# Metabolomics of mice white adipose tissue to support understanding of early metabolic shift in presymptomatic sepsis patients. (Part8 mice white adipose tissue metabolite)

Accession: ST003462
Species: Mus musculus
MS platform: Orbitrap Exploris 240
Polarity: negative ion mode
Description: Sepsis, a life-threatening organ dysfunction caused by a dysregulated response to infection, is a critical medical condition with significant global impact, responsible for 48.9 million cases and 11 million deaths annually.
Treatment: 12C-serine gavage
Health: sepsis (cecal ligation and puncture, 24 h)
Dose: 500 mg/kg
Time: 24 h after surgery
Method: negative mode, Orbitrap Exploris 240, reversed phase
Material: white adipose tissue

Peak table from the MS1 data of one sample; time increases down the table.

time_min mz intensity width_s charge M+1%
13.27 209.929 2.7e4 5 - -
13.28 464.803 4.4e4 46 - -
13.28 372.901 3.6e4 24 - -
13.28 678.797 3.5e4 10 - -
13.28 189.940 3.1e4 5 - -
13.28 330.826 2.9e4 13 - -
13.29 507.876 3.6e4 14 - -
13.29 256.868 3.3e4 30 - -
13.29 493.855 2.8e4 9 - -
13.30 598.854 5.2e4 12 - -
13.30 162.934 4.1e4 45 - -
13.30 260.902 3.3e4 13 - -
13.31 302.874 4.2e4 61 - -
13.31 159.887 4.1e4 128 - -
13.31 312.837 3.2e4 8 - -
13.31 343.893 2.7e4 10 - -
13.31 494.816 2.7e4 6 - -
13.32 793.690 4.1e4 45 - -
13.32 154.974 3.8e4 24 - -
13.32 104.929 3.8e4 34 - -
13.32 539.826 3.5e4 20 - -
13.32 306.924 3.4e4 5 - -
13.34 219.950 1.2e5 4 - -
13.34 182.902 3.6e4 27 - -
13.34 466.796 3.2e4 5 - -
13.34 611.717 3.1e4 9 - -
13.34 679.705 3.1e4 7 - -
13.34 766.695 2.9e4 9 - -
13.35 553.876 3.0e4 15 - -
13.36 538.801 4.7e4 47 - -
13.36 155.897 3.6e4 12 - -
13.36 164.895 3.6e4 28 - -
13.36 251.915 3.4e4 36 - -
13.36 355.850 2.8e4 9 - -
13.36 234.932 2.7e4 5 - -
13.36 134.875 2.7e4 5 - -
13.36 336.845 2.7e4 4 - -
13.37 519.778 4.5e4 53 - -
13.37 238.858 3.6e4 11 - -
13.37 224.909 3.5e4 34 - -
13.37 748.724 3.2e4 13 - -
13.38 102.934 8.3e4 5 - -
13.38 294.880 4.7e4 145 - -
13.38 124.891 3.6e4 20 - -
13.38 187.873 2.7e4 5 - -
13.39 101.981 3.4e4 26 - -
13.39 690.750 3.3e4 22 - -
13.39 535.807 2.9e4 16 - -
13.39 398.887 2.9e4 5 - -
13.39 488.808 2.7e4 7 - -
13.40 186.888 3.4e4 29 - -
13.40 136.906 3.2e4 31 - -
13.40 189.940 2.7e4 9 - -
13.41 325.906 3.5e4 30 - -
13.41 256.921 2.8e4 8 - -
13.43 223.901 1.2e5 15 - -
13.43 384.874 5.0e4 27 - -
13.43 165.894 4.0e4 12 - -
13.43 192.890 3.6e4 13 - -
13.43 174.952 3.6e4 27 - -
13.43 328.890 3.5e4 15 - -
13.43 216.870 3.3e4 38 - -
13.43 127.942 3.3e4 18 - -
13.43 367.877 2.9e4 5 - -
13.45 544.818 4.5e4 23 - -
13.45 146.884 3.6e4 46 - -
13.45 171.947 3.5e4 10 - -
13.45 306.908 3.2e4 9 - -
13.46 454.135 3.8e4 6 - -
13.46 451.808 3.7e4 67 - -
13.46 657.717 3.3e4 13 - -
13.46 134.988 3.0e4 6 - -
13.46 191.946 3.0e4 5 - -
13.46 355.849 2.9e4 5 - -
13.46 321.872 2.8e4 8 - -
13.46 260.902 2.8e4 7 - -
13.48 517.779 3.4e4 24 - -
13.48 126.905 3.3e4 7 - -
13.48 266.896 3.1e4 5 - -
13.48 168.836 3.1e4 5 - -
13.48 602.765 2.9e4 5 - -
13.48 756.741 2.8e4 9 - -
13.49 748.723 3.4e4 6 - -
13.49 236.879 3.1e4 7 - -
13.49 208.977 2.7e4 6 - -
13.50 189.889 3.4e4 15 - -
13.50 561.865 3.3e4 16 - -
13.50 340.203 3.2e4 12 - -
13.50 218.868 2.7e4 12 - -
13.50 539.825 2.7e4 5 - -
13.51 365.884 4.7e4 63 - -
13.51 468.816 4.1e4 18 - -
13.51 141.936 3.6e4 5 - -
13.51 117.000 3.1e4 11 - -
13.51 538.826 2.9e4 7 - -
13.52 209.919 4.4e4 11 - -
13.52 481.793 3.1e4 16 - -
13.52 204.897 3.0e4 9 - -
13.52 500.784 2.9e4 7 - -
13.53 624.707 3.2e4 5 - -
13.53 204.974 3.2e4 7 - -
13.53 455.787 3.1e4 14 - -
13.53 466.795 2.8e4 4 - -
13.54 591.762 3.1e4 6 - -
13.54 100.953 3.1e4 30 - -
13.54 472.812 2.9e4 7 - -
13.56 262.858 3.4e4 7 - -
13.56 348.839 3.2e4 14 - -
13.56 214.926 2.7e4 6 - -
13.57 176.949 4.3e4 61 - -
13.57 276.896 3.7e4 97 - -
13.57 256.921 3.3e4 18 - -
13.57 256.867 3.3e4 7 - -
13.57 187.873 3.1e4 9 - -
13.57 327.906 3.1e4 5 - -
13.58 223.902 1.3e5 15 - -
13.58 617.767 3.3e4 7 - -
13.58 594.838 3.2e4 17 - -
13.58 214.880 3.0e4 7 - -
13.59 219.951 1.2e5 40 - -
13.59 557.871 4.4e4 41 - -
13.59 522.776 4.2e4 16 - -
13.59 498.850 3.2e4 10 - -
13.59 248.922 2.9e4 6 - -
13.60 102.934 7.2e4 7 - -
13.60 346.863 4.2e4 57 - -
13.60 271.874 3.7e4 17 - -
13.61 157.863 3.2e4 18 - -
13.61 330.899 3.0e4 22 - -
13.61 193.840 3.0e4 12 - -
13.62 464.164 3.7e4 15 - -
13.62 722.793 3.4e4 3 - -
13.62 251.915 3.0e4 7 - -
13.62 187.098 3.0e4 5 - -
13.63 166.994 4.1e4 53 - -
13.63 155.897 3.4e4 7 - -
13.63 324.908 3.3e4 25 - -
13.64 265.148 4.0e4 57 - -
13.64 582.881 3.7e4 18 - -
13.64 260.902 3.5e4 9 - -
13.64 624.707 3.4e4 8 - -
13.64 454.135 3.0e4 6 - -
13.64 398.887 2.8e4 8 - -
13.64 538.826 2.7e4 4 - -
13.65 102.934 7.8e4 5 - -
13.65 390.873 5.0e4 86 - -
13.65 579.812 3.7e4 15 - -
13.65 173.876 3.1e4 7 - -
13.65 403.849 3.1e4 10 - -
13.65 236.920 2.9e4 25 - -
13.65 367.877 2.8e4 8 - -
13.65 174.961 2.8e4 7 - -
13.66 463.890 4.0e4 5 - -
13.66 123.911 3.4e4 9 - -
13.66 168.836 2.7e4 7 - -
13.66 402.851 2.6e4 7 - -
13.68 218.952 4.2e4 77 - -
13.68 793.691 4.1e4 64 - -
13.68 186.934 3.8e4 42 - -
13.68 343.893 3.7e4 15 - -
13.69 238.858 4.0e4 26 - -
13.69 507.875 3.4e4 16 - -
13.70 790.696 3.5e4 3 - -
13.70 75.009 3.4e4 7 - -
13.70 446.833 3.1e4 5 - -
13.70 641.776 3.1e4 7 - -
13.70 468.816 3.1e4 10 - -
13.71 158.893 3.2e4 7 - -
13.71 204.897 3.2e4 11 - -
13.71 602.765 2.8e4 9 - -
13.72 690.750 4.2e4 11 - -
13.73 175.962 5.5e4 42 - -
13.73 669.750 3.5e4 6 - -
13.73 204.974 3.4e4 24 - -
13.74 102.933 7.0e4 5 - -
13.74 594.838 3.9e4 14 - -
13.74 488.808 3.7e4 10 - -
13.74 136.906 3.2e4 11 - -
13.74 535.807 3.0e4 6 - -
13.75 147.935 3.5e4 13 - -
13.75 147.942 3.4e4 7 - -
13.75 214.880 3.3e4 12 - -
13.75 292.883 3.2e4 7 - -
13.75 290.890 2.7e4 4 - -
13.75 327.906 2.7e4 5 - -
13.75 657.717 2.7e4 5 - -
13.76 236.879 3.7e4 8 - -
13.76 142.929 3.7e4 6 - -
13.76 202.929 3.7e4 10 - -
13.76 284.878 3.3e4 6 - -
13.76 256.867 3.3e4 11 - -
13.76 171.947 3.1e4 15 - -
13.76 174.952 3.0e4 25 - -
13.78 131.944 3.8e4 21 - -
13.78 259.872 3.2e4 9 - -
13.79 417.849 4.3e4 79 - -
13.79 124.891 3.4e4 23 - -
13.79 493.819 3.4e4 12 - -
13.79 553.876 3.3e4 29 - -
13.79 203.074 2.9e4 14 - -
13.79 342.825 2.8e4 8 - -
13.80 221.842 3.3e4 11 - -
13.80 333.864 3.0e4 7 - -
13.80 187.098 2.6e4 9 - -
13.81 102.934 8.6e4 7 - -
13.81 199.887 4.2e4 69 - -
13.81 152.978 3.5e4 5 - -
13.81 482.811 3.2e4 7 - -
13.81 320.834 3.1e4 10 - -
13.82 748.723 4.1e4 14 - -
13.82 189.940 3.6e4 18 - -
13.82 324.908 3.1e4 7 - -
13.82 181.907 3.0e4 8 - -
13.82 624.708 3.0e4 9 - -
13.82 172.830 3.0e4 6 - -
13.82 561.865 2.8e4 7 - -
13.82 321.872 2.8e4 10 - -
13.83 101.981 3.3e4 22 - -
13.83 766.695 2.9e4 6 - -
13.84 223.901 1.2e5 14 - -
13.84 231.871 4.7e4 40 - -
13.84 407.879 4.2e4 14 - -
13.84 228.897 3.4e4 14 - -
13.84 488.778 3.4e4 7 - -
13.84 134.875 3.2e4 9 - -
13.84 339.838 3.0e4 7 - -
13.84 173.876 2.7e4 8 - -
13.85 263.866 4.6e4 66 - -
13.85 274.960 4.2e4 57 - -
13.85 617.767 3.9e4 7 - -
13.85 690.749 3.1e4 7 - -
13.85 535.806 3.0e4 7 - -
13.85 128.871 2.8e4 6 - -
13.86 778.711 3.6e4 37 - -
13.87 507.876 3.8e4 5 - -
13.87 319.890 3.3e4 10 - -
13.87 164.895 3.3e4 5 - -
13.88 312.172 4.2e4 90 - -
13.88 262.858 3.7e4 34 - -
13.88 556.721 3.0e4 7 - -
13.88 667.704 3.0e4 8 - -
13.88 147.939 3.0e4 5 - -
13.88 146.943 2.7e4 7 - -
13.90 264.889 3.9e4 55 - -
13.90 136.872 3.4e4 20 - -
13.90 464.163 3.4e4 10 - -
13.90 136.906 3.3e4 41 - -
13.90 350.857 3.2e4 8 - -
13.91 212.921 7.1e4 13 - -
13.91 860.677 3.9e4 5 - -
13.91 166.994 3.9e4 24 - -
13.91 167.923 2.9e4 8 - -
13.91 261.881 2.7e4 11 - -
13.92 165.844 4.8e4 128 - -
13.92 266.897 3.5e4 9 - -
13.92 602.765 2.9e4 5 - -
13.93 241.914 7.8e4 6 - -
13.93 284.878 3.6e4 9 - -
13.93 202.929 3.6e4 8 - -
13.93 236.879 3.2e4 5 - -
13.93 527.808 3.0e4 4 - -
13.94 142.929 4.1e4 11 - -
13.94 201.866 3.7e4 41 - -
13.94 679.705 3.3e4 14 - -
13.95 102.934 7.4e4 4 - -
13.95 216.871 3.9e4 21 - -
13.95 544.818 3.7e4 36 - -
13.95 355.849 3.6e4 18 - -
13.95 790.695 3.2e4 6 - -
13.95 195.855 3.0e4 9 - -
13.95 403.850 2.7e4 7 - -
13.95 168.836 2.7e4 3 - -
13.95 138.899 2.7e4 8 - -
13.96 219.951 1.3e5 52 - -
13.96 384.874 3.8e4 18 - -
13.96 178.904 3.7e4 18 - -
13.96 468.816 3.7e4 14 - -
13.96 538.801 3.6e4 11 - -
13.96 290.890 3.6e4 7 - -
13.96 539.826 3.5e4 13 - -
13.96 114.949 3.1e4 11 - -
13.96 778.711 2.9e4 9 - -
13.97 224.909 4.5e4 57 - -
13.97 155.897 3.8e4 12 - -
13.97 271.874 3.6e4 18 - -
13.97 347.841 3.4e4 4 - -
13.97 404.954 3.4e4 9 - -
13.97 722.793 2.9e4 6 - -
13.97 444.878 2.8e4 7 - -
13.98 264.889 4.7e4 10 - -
13.98 172.830 3.7e4 8 - -
13.98 238.858 3.7e4 28 - -
13.98 606.788 3.0e4 5 - -
13.98 173.876 3.0e4 8 - -
13.98 174.961 2.7e4 16 - -
13.99 141.936 3.9e4 7 - -
13.99 251.915 3.3e4 20 - -
13.99 538.826 2.8e4 8 - -
14.01 102.934 7.1e4 10 - -
14.01 414.851 3.1e4 12 - -
14.01 328.891 2.9e4 26 - -
14.02 132.923 4.5e4 31 - -
14.02 550.800 4.3e4 43 - -
14.02 327.906 3.2e4 10 - -
14.03 597.790 2.7e4 6 - -
14.03 209.928 2.7e4 7 - -
14.04 748.724 3.1e4 5 - -
14.04 582.881 2.9e4 10 - -
14.05 557.814 3.3e4 19 - -
14.05 588.819 3.1e4 9 - -
14.05 123.911 3.0e4 5 - -
14.05 189.889 2.8e4 25 - -
14.06 223.901 1.3e5 11 - -
14.06 507.876 3.5e4 12 - -
14.06 191.946 3.3e4 39 - -
14.06 147.942 3.0e4 11 - -
14.06 203.074 2.7e4 20 - -
14.07 278.889 4.1e4 11 - -
14.07 306.908 3.5e4 16 - -
14.07 266.897 3.2e4 4 - -
14.07 477.779 2.8e4 9 - -
14.08 669.749 4.0e4 34 - -
14.08 690.749 3.7e4 7 - -
14.08 319.890 3.1e4 12 - -
14.08 488.778 2.7e4 7 - -
14.09 271.874 4.3e4 18 - -
14.09 104.929 4.3e4 43 - -
14.09 550.800 3.3e4 7 - -
14.09 147.935 3.2e4 4 - -
14.09 131.944 3.0e4 5 - -
14.09 482.811 2.9e4 7 - -
14.10 754.740 5.4e4 95 - -
14.10 114.949 3.2e4 16 - -
14.10 816.710 3.1e4 6 - -
14.12 172.894 4.3e4 36 - -
14.12 193.839 4.2e4 21 - -
14.12 667.704 3.2e4 11 - -
14.12 455.787 3.2e4 11 - -
14.12 117.000 3.0e4 9 - -
14.12 178.949 2.8e4 6 - -
14.12 152.978 2.7e4 3 - -
14.13 256.868 3.7e4 23 - -
14.13 579.813 3.1e4 14 - -
14.13 343.893 2.8e4 4 - -
14.14 146.884 4.7e4 15 - -
14.14 214.880 3.9e4 26 - -
14.14 187.097 3.7e4 15 - -
14.14 285.853 3.4e4 38 - -
14.14 158.893 3.2e4 14 - -
14.14 481.793 3.1e4 6 - -
14.14 348.839 2.9e4 22 - -
14.15 209.919 4.5e4 11 - -
14.15 327.906 4.1e4 6 - -
14.15 231.871 3.7e4 26 - -
14.16 175.962 5.3e4 5 - -
14.16 450.843 3.1e4 11 - -
14.16 128.871 3.0e4 5 - -
14.18 672.780 4.0e4 10 - -
14.18 189.940 3.1e4 14 - -
14.18 418.846 2.7e4 12 - -
14.19 102.934 7.2e4 11 - -
14.19 130.984 3.9e4 30 - -
14.19 321.872 3.4e4 10 - -
14.19 398.887 3.0e4 9 - -
14.20 212.921 4.9e4 49 - -
14.20 320.833 3.8e4 8 - -
14.20 417.849 3.4e4 4 - -
14.20 740.768 3.4e4 3 - -
14.20 644.851 3.3e4 9 - -
14.20 292.883 3.1e4 3 - -
14.20 101.981 2.8e4 12 - -
14.20 157.881 2.7e4 3 - -
14.21 216.870 3.5e4 9 - -
14.22 462.878 9.0e4 43 - -
14.24 123.911 4.3e4 8 - -
14.24 308.864 4.0e4 26 - -
14.24 778.711 3.2e4 12 - -
14.24 624.707 3.2e4 7 - -
14.24 264.889 2.7e4 11 - -
14.25 260.902 3.5e4 29 - -
14.25 131.944 3.2e4 9 - -
14.25 147.935 2.9e4 5 - -
14.26 468.816 3.8e4 12 - -
14.27 127.942 4.6e4 45 - -
14.27 312.836 4.4e4 5 - -
14.27 136.892 4.4e4 5 - -
14.27 142.929 4.1e4 17 - -
14.27 124.891 3.9e4 34 - -
14.27 165.894 3.8e4 8 - -
14.27 167.924 3.0e4 5 - -
14.27 171.932 3.0e4 5 - -
14.28 223.901 1.3e5 15 - -
14.28 324.846 3.1e4 4 - -
14.28 654.721 2.9e4 3 - -
14.29 158.939 5.0e4 244 - -
14.29 284.878 4.0e4 7 - -
14.29 266.896 3.9e4 16 - -
14.29 561.865 3.5e4 6 - -
14.29 766.696 3.4e4 18 - -
14.29 407.879 3.0e4 4 - -
